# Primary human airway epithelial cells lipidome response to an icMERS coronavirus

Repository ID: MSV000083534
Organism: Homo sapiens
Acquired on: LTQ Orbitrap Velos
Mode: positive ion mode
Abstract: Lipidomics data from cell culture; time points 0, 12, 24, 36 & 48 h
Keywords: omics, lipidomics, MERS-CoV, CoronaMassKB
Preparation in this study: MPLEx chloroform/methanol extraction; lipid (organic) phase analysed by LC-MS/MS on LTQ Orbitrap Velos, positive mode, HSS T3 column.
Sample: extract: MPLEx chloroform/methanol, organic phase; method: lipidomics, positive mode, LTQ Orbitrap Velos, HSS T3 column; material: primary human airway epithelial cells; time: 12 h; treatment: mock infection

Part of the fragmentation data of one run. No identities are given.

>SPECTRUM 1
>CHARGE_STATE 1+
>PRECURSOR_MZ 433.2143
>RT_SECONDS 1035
#mz | intensity
104.983 | 35
193.189 | 6
309.151 | 28
313.177 | 7
320.916 | 11
322.961 | 5
415.238 | 100
416.349 | 12

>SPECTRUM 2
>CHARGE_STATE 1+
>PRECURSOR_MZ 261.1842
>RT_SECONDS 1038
#mz | intensity
135.140 | 36
149.183 | 62
163.191 | 72
163.891 | 11
177.144 | 78
187.243 | 14
191.188 | 27
201.168 | 26
203.099 | 24
205.161 | 42
217.144 | 13
219.277 | 16
243.200 | 100
244.187 | 24

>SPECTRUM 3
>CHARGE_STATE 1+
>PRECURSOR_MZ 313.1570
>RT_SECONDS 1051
#mz | intensity
91.056 | 15
149.073 | 21
217.133 | 82
235.158 | 26
271.305 | 6
284.345 | 29
295.180 | 100
296.058 | 5

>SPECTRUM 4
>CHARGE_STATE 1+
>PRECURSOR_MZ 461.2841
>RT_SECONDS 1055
#mz | intensity
221.150 | 6
361.330 | 6
373.316 | 7
384.858 | 6
387.387 | 6
401.290 | 22
403.335 | 18
404.341 | 10
405.368 | 23
417.467 | 18
425.409 | 10
443.299 | 100
444.303 | 44
446.363 | 6

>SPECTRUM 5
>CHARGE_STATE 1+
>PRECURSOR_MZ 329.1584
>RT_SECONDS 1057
#mz | intensity
95.125 | 13
183.162 | 72
187.074 | 100
209.160 | 24
217.013 | 13
251.087 | 24
252.950 | 38
255.013 | 17
268.317 | 35
269.181 | 76
273.042 | 90
287.202 | 15
311.238 | 96
312.312 | 19

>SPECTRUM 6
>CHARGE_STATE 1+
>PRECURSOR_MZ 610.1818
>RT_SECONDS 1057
#mz | intensity
149.045 | 15
167.055 | 6
221.084 | 25
239.094 | 16
281.050 | 12
285.009 | 29
299.061 | 22
344.976 | 5
355.069 | 100
400.983 | 9
415.035 | 10
418.994 | 9

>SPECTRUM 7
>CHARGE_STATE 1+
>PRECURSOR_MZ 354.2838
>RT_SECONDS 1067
#mz | intensity
103.089 | 100
175.130 | 63
336.395 | 18
337.291 | 36

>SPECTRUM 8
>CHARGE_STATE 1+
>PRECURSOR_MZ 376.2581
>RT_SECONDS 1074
#mz | intensity
157.133 | 12
209.178 | 10
288.183 | 10
292.143 | 9
293.172 | 30
298.267 | 15
299.073 | 10
302.179 | 11
303.299 | 10
306.322 | 8
340.064 | 8
341.215 | 21
358.246 | 100
359.209 | 43

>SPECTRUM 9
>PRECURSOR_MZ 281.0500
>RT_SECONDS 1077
#mz | intensity
151.121 | 7
166.170 | 6
169.185 | 5
180.160 | 16
205.096 | 8
206.027 | 11
207.089 | 22
223.131 | 14
224.283 | 10
238.295 | 10
239.256 | 9
245.230 | 21
263.326 | 100
264.234 | 8

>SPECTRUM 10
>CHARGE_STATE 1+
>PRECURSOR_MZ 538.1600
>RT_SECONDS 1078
#mz | intensity
149.045 | 56
167.055 | 21
281.051 | 34
283.047 | 41
299.061 | 60
300.062 | 33
301.058 | 71
304.903 | 25
322.914 | 50
346.973 | 21
360.838 | 26
417.033 | 58
419.851 | 100
478.865 | 100

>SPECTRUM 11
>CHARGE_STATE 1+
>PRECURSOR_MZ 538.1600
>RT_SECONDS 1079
#mz | intensity
281.114 | 7
282.079 | 5
283.065 | 12
479.054 | 5
505.194 | 37
521.167 | 100

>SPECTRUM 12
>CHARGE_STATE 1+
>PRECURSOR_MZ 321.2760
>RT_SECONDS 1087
#mz | intensity
123.075 | 4
181.113 | 5
183.128 | 4
195.172 | 6
209.113 | 100
215.215 | 8
237.218 | 6
261.159 | 7
263.300 | 7
279.267 | 10
285.183 | 11
303.197 | 83
